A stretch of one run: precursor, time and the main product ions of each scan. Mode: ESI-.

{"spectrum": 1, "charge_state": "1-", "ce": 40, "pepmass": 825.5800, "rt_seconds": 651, "productMz": [279.2358,281.2538,301.0017,813.8477], "rel": [70,65,100,19]}

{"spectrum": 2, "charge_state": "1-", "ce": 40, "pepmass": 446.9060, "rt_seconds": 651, "productMz": [118.9663,146.9602,174.9554,242.9434,300.9872,310.9348], "rel": [4,47,100,47,14,7]}

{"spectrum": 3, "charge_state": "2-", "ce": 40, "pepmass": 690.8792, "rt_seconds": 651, "productMz": [129.6960,213.4264,213.4520,227.5759,300.9681,301.0107,412.7868], "rel": [7,26,100,6,17,16,6]}

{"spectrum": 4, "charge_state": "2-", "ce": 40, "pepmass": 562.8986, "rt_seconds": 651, "productMz": [86.9856,112.9845,154.9726,156.1317,214.4020,214.4263,222.9607,255.2357,290.9483,300.9730,301.0131,358.9402,426.9297,819.4102], "rel": [8,100,35,6,7,62,39,6,77,12,7,18,14,5]}

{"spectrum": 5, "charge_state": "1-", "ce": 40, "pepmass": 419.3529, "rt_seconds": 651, "productMz": [52.9441,83.0492,123.0442,283.2560,300.9907,351.3285,419.3561], "rel": [2,3,3,5,8,14,100]}

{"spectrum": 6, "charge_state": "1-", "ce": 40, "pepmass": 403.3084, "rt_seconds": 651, "productMz": [81.0335,122.0362,301.0020,359.3688,361.3478], "rel": [30,12,22,17,100]}

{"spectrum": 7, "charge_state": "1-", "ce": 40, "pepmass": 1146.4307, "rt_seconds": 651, "productMz": [300.9209,300.9870,301.0522,437.4184,505.5320,715.2902,738.5050], "rel": [20,100,20,19,18,18,20]}

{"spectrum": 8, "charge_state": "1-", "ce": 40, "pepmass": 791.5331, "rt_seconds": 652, "productMz": [98.1309,140.0261,216.8265,279.2368,300.9845,684.5995], "rel": [12,12,100,27,28,15]}

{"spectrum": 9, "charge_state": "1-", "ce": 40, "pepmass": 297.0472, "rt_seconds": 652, "productMz": [82.0003,92.9280,102.9570,132.9810,149.0089,160.9776,183.0128,215.1894,215.2159,228.9904,256.9886,264.9845,276.9913,281.0206,295.3073,297.0478], "rel": [6,15,9,11,48,19,7,30,30,8,18,25,7,14,8,100]}

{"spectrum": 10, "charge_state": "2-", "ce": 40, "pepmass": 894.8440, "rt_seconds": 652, "productMz": [150.1293,208.5690,272.4256,300.9879,710.6153,710.7413], "rel": [9,11,11,100,28,14]}

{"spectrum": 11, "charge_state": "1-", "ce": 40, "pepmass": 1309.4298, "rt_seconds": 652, "productMz": [91.0696,120.8137,169.4567,209.5652,213.7138,213.7365,271.3976,300.9919,344.4744], "rel": [5,5,5,6,7,100,5,28,6]}

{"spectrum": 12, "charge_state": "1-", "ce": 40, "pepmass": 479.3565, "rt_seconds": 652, "productMz": [81.9246,87.0083,206.8980,220.0256,274.8869,300.9787,337.1862,351.2017,411.3832,479.3573], "rel": [3,3,5,10,3,3,6,8,4,100]}

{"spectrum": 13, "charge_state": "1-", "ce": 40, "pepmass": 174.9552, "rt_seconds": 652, "productMz": [118.9651,146.9602,160.9761,174.9554], "rel": [29,100,6,16]}

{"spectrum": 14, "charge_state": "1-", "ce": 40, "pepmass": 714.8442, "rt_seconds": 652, "productMz": [64.8888,78.9579,94.9461,148.9939,152.9949,255.2330,296.2111,300.9731,301.0163,516.5359,649.8014,709.7756], "rel": [5,32,6,5,35,100,5,27,15,5,4,14]}

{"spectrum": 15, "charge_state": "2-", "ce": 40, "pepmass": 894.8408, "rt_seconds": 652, "productMz": [158.8934,160.0312,271.4097,300.9724,301.0155,709.9130,746.1026,1500.4440,1513.8855,1524.7291,1593.3444], "rel": [22,25,25,100,56,44,26,28,34,25,27]}

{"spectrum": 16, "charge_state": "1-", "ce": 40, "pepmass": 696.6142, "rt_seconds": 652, "productMz": [75.0079,94.9054,127.9174,188.9259,229.2431,286.9534,300.9638,301.0061,337.3508,372.2803,696.6156], "rel": [19,14,16,14,15,16,40,85,31,41,100]}

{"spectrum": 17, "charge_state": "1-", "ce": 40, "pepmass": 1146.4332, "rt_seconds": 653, "productMz": [191.8661,227.2085,263.9752,279.2355,300.9952,411.2133,447.7403,709.6147,709.7415,738.5129,873.6546], "rel": [12,17,15,17,100,14,17,20,26,19,14]}

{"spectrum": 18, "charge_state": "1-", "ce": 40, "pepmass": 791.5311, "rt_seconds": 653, "productMz": [80.9481,139.0688,158.9105,169.9625,231.2796,279.2357,300.9913,709.7521], "rel": [12,13,12,11,13,18,100,17]}

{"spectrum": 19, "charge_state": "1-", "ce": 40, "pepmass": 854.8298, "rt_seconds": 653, "productMz": [64.0520,81.0588,147.9815,227.1186,300.9730,301.0143,301.0359,307.2071,698.5617], "rel": [29,31,33,30,100,60,41,37,37]}

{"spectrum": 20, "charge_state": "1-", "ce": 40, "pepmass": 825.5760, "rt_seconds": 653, "productMz": [279.2368,281.2518,300.9831,431.9367,506.3628], "rel": [56,34,100,16,17]}

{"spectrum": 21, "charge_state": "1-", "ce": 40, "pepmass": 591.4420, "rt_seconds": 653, "productMz": [68.9814,105.0335,112.9845,114.9905,133.0286,154.9902,160.0183,175.0417,177.0213,180.9754,248.9608,250.9641,300.9772,301.0191,316.9515,318.9555,576.4195,591.4426], "rel": [1,6,18,3,33,1,4,2,4,3,6,5,9,2,2,3,17,100]}

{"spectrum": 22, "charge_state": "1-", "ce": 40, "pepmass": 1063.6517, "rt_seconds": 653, "productMz": [83.0130,137.8895,205.1621,221.1206,300.9755,301.0162,333.1772,444.1350,634.1072,710.3969,860.0300,1063.6548], "rel": [19,10,22,24,32,18,16,9,10,20,9,100]}

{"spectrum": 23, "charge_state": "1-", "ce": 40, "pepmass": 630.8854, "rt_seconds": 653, "productMz": [98.8591,121.1298,159.0286,165.0501,267.0495,300.9684,301.0113,426.1985,510.2394], "rel": [22,18,19,18,23,70,100,21,22]}

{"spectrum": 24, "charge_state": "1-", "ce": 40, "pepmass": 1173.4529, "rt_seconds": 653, "productMz": [155.9407,157.0632,300.9683,301.0117,582.1849,709.5285], "rel": [20,24,76,100,26,36]}

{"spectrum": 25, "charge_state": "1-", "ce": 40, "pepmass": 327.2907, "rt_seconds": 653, "productMz": [59.0128,99.0730,102.9482,146.9389,169.9909,171.1893,190.9303,281.2883,286.9956,300.9972,327.2902], "rel": [32,7,11,16,6,7,9,23,7,14,100]}

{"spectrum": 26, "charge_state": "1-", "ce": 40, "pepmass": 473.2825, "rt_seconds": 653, "productMz": [67.9706,72.0684,159.0821,205.1596,300.9880,337.2394,357.3201,457.2625,473.2821], "rel": [1,1,2,15,5,2,1,6,100]}

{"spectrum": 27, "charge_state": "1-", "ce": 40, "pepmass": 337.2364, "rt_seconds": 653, "productMz": [96.9595,100.9490,132.9799,200.9682,211.0002,269.2486,276.9937,283.3136,300.9909,305.8808,337.2406], "rel": [8,5,8,6,4,100,5,4,44,5,60]}

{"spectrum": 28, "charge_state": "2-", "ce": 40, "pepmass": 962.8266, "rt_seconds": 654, "productMz": [171.5720,214.5044,214.5313,214.5602,214.5811,214.6017,214.6280,214.6579,214.6871,214.7426,279.2339,300.9899,430.1876,495.5060,704.9903,710.5894,1188.6171], "rel": [14,16,19,39,83,62,18,22,18,13,37,100,18,13,14,15,15]}

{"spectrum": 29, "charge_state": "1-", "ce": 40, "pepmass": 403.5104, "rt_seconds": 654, "productMz": [81.0335,122.0362,359.3688,361.3477], "rel": [25,12,17,100]}

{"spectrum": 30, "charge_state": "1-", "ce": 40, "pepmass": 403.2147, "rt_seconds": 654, "productMz": [81.0334,122.0380,300.9879,359.3690,361.3476], "rel": [27,14,31,19,100]}

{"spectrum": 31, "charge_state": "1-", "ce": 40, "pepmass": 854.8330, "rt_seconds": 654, "productMz": [101.1123,215.0813,215.1074,260.0720,300.9735,301.0070,700.3110], "rel": [12,46,100,13,18,25,13]}

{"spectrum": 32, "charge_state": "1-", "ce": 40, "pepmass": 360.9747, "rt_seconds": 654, "productMz": [81.0332,89.0233,112.9847,157.0108,159.0638,221.1548,224.9987,236.1051,293.1789,297.6861,300.9987], "rel": [14,100,17,94,8,6,10,7,15,6,43]}

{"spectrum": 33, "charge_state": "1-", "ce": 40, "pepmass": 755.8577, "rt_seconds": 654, "productMz": [126.8478,213.2311,214.7908,234.7760,300.9853,327.8161,476.4377,710.5409], "rel": [13,17,15,13,100,14,17,27]}

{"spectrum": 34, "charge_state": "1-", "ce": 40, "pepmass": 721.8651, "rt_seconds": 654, "productMz": [78.9582,152.9960,255.2357,300.9876,714.7627], "rel": [34,27,100,94,24]}

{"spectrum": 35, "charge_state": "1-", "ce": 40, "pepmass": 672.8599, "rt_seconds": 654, "productMz": [78.9586,152.1184,152.9967,255.2361,256.2380,300.9809,391.2309,392.2369,516.7647], "rel": [52,13,44,47,22,100,22,16,14]}

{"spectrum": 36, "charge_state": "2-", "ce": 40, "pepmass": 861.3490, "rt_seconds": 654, "productMz": [125.4099,135.3628,139.4604,162.6182,180.9713,217.4080,248.9585,300.9980,316.9492,660.0758,1152.1101,1664.3297], "rel": [13,13,14,15,19,100,20,29,14,16,15,19]}

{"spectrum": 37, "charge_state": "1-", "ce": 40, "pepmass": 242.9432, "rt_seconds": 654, "productMz": [118.9651,146.9602,160.9775,174.9554], "rel": [14,69,4,100]}

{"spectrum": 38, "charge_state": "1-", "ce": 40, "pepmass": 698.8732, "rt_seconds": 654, "productMz": [62.5907,62.5940,75.1409,157.5041,300.9816], "rel": [16,18,11,10,100]}

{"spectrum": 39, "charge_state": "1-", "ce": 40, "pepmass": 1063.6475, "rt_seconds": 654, "productMz": [83.0132,88.0731,179.2114,205.1622,221.1208,300.9810,333.1764,342.3235,386.0577,498.9105,677.5343,1003.5894,1063.6545], "rel": [16,12,12,16,21,57,15,12,14,12,15,14,100]}

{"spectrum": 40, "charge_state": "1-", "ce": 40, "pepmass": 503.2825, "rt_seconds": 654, "productMz": [99.9247,115.9205,261.8687,300.9655,301.0077,503.2838], "rel": [33,7,5,9,20,100]}

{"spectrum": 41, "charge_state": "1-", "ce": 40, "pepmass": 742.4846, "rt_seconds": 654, "productMz": [54.9900,100.0681,116.0853,152.9970,155.8990,222.9648,255.2357,277.2204,279.2362,300.9644,301.0080,375.1451,424.3451,520.2267,607.0745,712.7350], "rel": [15,13,13,21,13,13,36,35,24,49,100,14,13,13,14,36]}

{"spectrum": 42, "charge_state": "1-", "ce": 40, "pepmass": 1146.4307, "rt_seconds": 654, "productMz": [98.9680,196.1818,300.9662,301.0266,313.2444,712.7870,913.1538], "rel": [24,24,100,69,25,24,27]}

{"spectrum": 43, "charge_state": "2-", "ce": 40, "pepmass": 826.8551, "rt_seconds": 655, "productMz": [129.9380,139.2021,213.8335,238.9488,279.2333,280.2365,281.2487,282.2518,300.9955,392.6752,492.3718,766.5402], "rel": [6,8,100,7,63,25,27,18,32,7,7,22]}

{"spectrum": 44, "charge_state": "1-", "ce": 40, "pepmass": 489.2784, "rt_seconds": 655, "productMz": [148.9576,267.0824,283.0764,283.1107,284.9329,300.9740,301.0163,489.2802], "rel": [5,4,3,100,3,9,4,14]}

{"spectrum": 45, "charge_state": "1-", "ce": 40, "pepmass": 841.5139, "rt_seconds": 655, "productMz": [69.0197,80.9645,300.9872,711.3364], "rel": [17,28,100,28]}

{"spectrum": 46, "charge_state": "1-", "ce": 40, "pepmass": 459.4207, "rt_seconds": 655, "productMz": [51.0463,51.0493,78.9585,81.0334,122.0377,152.9975,214.0796,300.9677,301.0062,415.4352,417.4103,459.4212], "rel": [4,1,1,1,1,1,4,1,1,1,4,100]}

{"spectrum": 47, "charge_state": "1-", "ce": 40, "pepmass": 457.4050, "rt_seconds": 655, "productMz": [280.9410,288.0793,300.9825,301.0197,415.4006,417.0179,429.3432,457.4061], "rel": [1,1,5,2,3,2,3,100]}

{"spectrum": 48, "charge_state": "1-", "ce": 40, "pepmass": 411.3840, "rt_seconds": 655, "productMz": [138.9117,206.8999,274.8889,300.9884,365.3790,393.3744,411.3849], "rel": [2,5,4,11,41,2,100]}

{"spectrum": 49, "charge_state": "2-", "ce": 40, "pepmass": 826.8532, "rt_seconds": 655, "productMz": [178.0090,213.8017,245.8584,277.4960,279.2333,280.2353,281.2492,282.2522,300.9834,301.3144,310.4097,434.3770,638.9253,766.5385,840.9016,887.2041], "rel": [5,100,6,7,58,19,32,16,30,7,7,6,6,26,6,7]}

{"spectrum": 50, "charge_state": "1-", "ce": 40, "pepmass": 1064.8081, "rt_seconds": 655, "productMz": [134.8223,140.8881,262.9781,300.9745,301.0231,310.8343,330.1027,345.8899,711.2164], "rel": [18,16,19,100,31,15,16,17,23]}

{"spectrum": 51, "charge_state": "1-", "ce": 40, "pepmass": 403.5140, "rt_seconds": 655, "productMz": [81.0334,122.0373,300.9879,359.3691,361.3482], "rel": [29,12,28,14,100]}

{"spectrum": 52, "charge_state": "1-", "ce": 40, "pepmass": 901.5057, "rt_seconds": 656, "productMz": [118.9738,128.9687,215.0539,215.0791,301.0069,314.9066,833.5338], "rel": [11,10,24,100,22,10,17]}

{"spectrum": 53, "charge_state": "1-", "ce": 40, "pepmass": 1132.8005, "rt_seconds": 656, "productMz": [108.9895,133.1374,134.1302,298.1286,300.9826,353.1709,652.1886,710.2994], "rel": [10,12,13,12,100,11,13,31]}

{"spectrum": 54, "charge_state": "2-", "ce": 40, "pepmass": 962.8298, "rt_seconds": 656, "productMz": [212.6790,241.0467,241.2161,279.2333,300.9829,709.7652,709.8840,752.6068], "rel": [15,15,23,87,100,25,18,16]}

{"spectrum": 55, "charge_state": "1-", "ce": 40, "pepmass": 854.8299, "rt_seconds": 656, "productMz": [108.0742,115.9263,179.0597,201.2197,224.0979,292.7100,300.9832,309.3393,556.2028,709.9659], "rel": [10,11,12,12,10,14,100,12,11,23]}

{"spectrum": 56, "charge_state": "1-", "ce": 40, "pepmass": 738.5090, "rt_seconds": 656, "productMz": [78.9579,96.9691,152.9949,279.2015,279.2331,300.9977,408.3999,458.2735,738.5084], "rel": [27,3,31,5,100,13,3,4,38]}

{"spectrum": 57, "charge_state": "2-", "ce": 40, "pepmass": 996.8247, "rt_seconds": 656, "productMz": [159.5537,287.5022,300.9974,334.7299,710.4177,1319.5587,1380.9426,1816.2999], "rel": [17,15,100,17,34,19,23,18]}

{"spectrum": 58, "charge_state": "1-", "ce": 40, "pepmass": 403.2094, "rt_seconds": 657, "productMz": [81.0334,122.0377,300.9840,359.3729,361.3478], "rel": [29,15,13,12,100]}

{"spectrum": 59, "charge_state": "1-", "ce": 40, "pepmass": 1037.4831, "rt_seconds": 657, "productMz": [78.9592,126.0888,159.1599,216.1231,216.1484,248.7793,251.0774,256.1868,300.9947,833.5290,915.6761], "rel": [13,14,14,100,36,17,16,16,34,20,17]}

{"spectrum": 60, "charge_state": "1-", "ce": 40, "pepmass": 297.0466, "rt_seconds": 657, "productMz": [52.0331,92.9278,102.9564,125.8819,132.9819,149.0086,160.9776,223.0311,228.9914,248.9969,256.9861,264.9849,276.9922,281.0198,297.0474], "rel": [5,15,8,5,8,42,15,7,7,10,7,25,8,11,100]}

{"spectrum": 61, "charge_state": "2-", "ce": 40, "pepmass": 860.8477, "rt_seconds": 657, "productMz": [214.6348,214.6617,272.3253,300.9793,301.0143,316.9482,405.2180,459.5399,729.5808,827.6573,1437.9443], "rel": [83,100,16,43,24,18,14,14,19,15,17]}

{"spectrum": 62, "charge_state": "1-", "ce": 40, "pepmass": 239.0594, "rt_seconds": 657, "productMz": [74.9896,91.0209,102.9556,112.9843,223.0045,223.0280,239.0629], "rel": [5,7,40,3,4,100,3]}

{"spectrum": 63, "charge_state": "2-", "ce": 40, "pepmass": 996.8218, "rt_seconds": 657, "productMz": [186.4703,300.9859,445.7316,652.2920,710.4543,1263.3137], "rel": [12,100,12,12,30,17]}

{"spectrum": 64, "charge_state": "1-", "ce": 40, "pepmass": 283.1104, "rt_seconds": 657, "productMz": [55.9135,91.1026,103.8777,166.9939,213.7641,216.9923,224.0552,262.9974,266.9688,267.0797,268.0913,283.1107], "rel": [1,1,1,1,4,1,1,1,1,11,3,100]}

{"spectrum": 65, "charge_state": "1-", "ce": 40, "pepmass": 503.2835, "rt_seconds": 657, "productMz": [55.9198,86.0822,99.9247,115.9202,207.9484,214.1990,300.9943,461.7415,465.8073,503.2832], "rel": [4,4,32,6,6,61,19,4,4,100]}

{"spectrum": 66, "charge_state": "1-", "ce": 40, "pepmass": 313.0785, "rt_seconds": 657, "productMz": [68.9966,74.9896,77.0495,91.0207,93.0006,176.9618,183.1398,215.8145,215.8525,216.9892,267.2714,272.9996,300.9864], "rel": [3,24,3,100,7,5,5,15,8,5,5,5,7]}

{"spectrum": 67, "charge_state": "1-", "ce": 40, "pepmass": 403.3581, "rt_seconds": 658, "productMz": [81.0335,300.9879,359.3721,361.3476,403.3579], "rel": [1,2,1,5,100]}

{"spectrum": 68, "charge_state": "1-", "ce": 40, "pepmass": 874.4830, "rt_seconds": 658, "productMz": [78.9589,232.8151,269.9508,279.2375,299.1426,300.9886,559.3318,709.9295], "rel": [15,16,16,48,15,100,15,28]}

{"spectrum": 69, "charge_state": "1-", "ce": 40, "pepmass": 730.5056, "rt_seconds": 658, "productMz": [78.9583,152.9965,183.9535,255.2361,261.7140,271.2303,280.9766,300.9695,301.0137,710.7190,730.5144], "rel": [61,50,20,72,19,41,18,100,91,35,32]}

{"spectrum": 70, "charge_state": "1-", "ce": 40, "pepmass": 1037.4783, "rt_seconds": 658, "productMz": [192.1810,249.3102,300.9756,301.0175,648.3888,680.3127,710.0713], "rel": [21,19,100,32,27,23,51]}

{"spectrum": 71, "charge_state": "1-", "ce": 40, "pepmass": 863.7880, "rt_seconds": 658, "productMz": [75.0542,80.1073,159.0138,213.9547,213.9810,242.8029,293.7200,301.0019,415.6760,514.1293,700.5945], "rel": [12,9,14,100,56,9,10,41,10,12,12]}

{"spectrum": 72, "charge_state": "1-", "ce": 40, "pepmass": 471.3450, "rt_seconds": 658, "productMz": [57.0730,100.9329,115.9197,130.9431,143.0989,156.1266,198.9325,300.9834,361.3490,363.3862,403.3581,471.3485], "rel": [4,6,8,22,4,5,8,42,5,5,100,10]}

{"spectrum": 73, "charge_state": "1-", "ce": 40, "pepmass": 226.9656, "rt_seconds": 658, "productMz": [86.9932,92.9952,102.9886,114.9875,130.9825,140.9953,142.9930,158.9777,162.9998,178.9936,206.9888,207.0092,210.9751,217.8807], "rel": [4,5,9,16,79,6,11,100,7,9,6,4,7,10]}

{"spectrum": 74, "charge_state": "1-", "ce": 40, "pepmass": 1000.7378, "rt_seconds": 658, "productMz": [78.9579,152.9958,279.2331,300.9701,301.0141,1000.7381], "rel": [14,4,100,4,4,66]}

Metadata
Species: Triticum aestivum
Instrument: Thermo Q Exactive HF-X Orbitrap
Study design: Two high-quality wheat cultivars with different processing quality were compared by untargeted metabolomics of mature grains. The design compares cultivar ZM7698 with ZM22 (the control), with six replicates each, in positive and negative ionisation modes.
Preparation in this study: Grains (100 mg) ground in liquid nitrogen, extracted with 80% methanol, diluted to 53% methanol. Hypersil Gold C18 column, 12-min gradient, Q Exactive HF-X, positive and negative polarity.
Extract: 80% methanol
Material: grain
Method: negative polarity, C18
Strain: Zhengmai 7698
Data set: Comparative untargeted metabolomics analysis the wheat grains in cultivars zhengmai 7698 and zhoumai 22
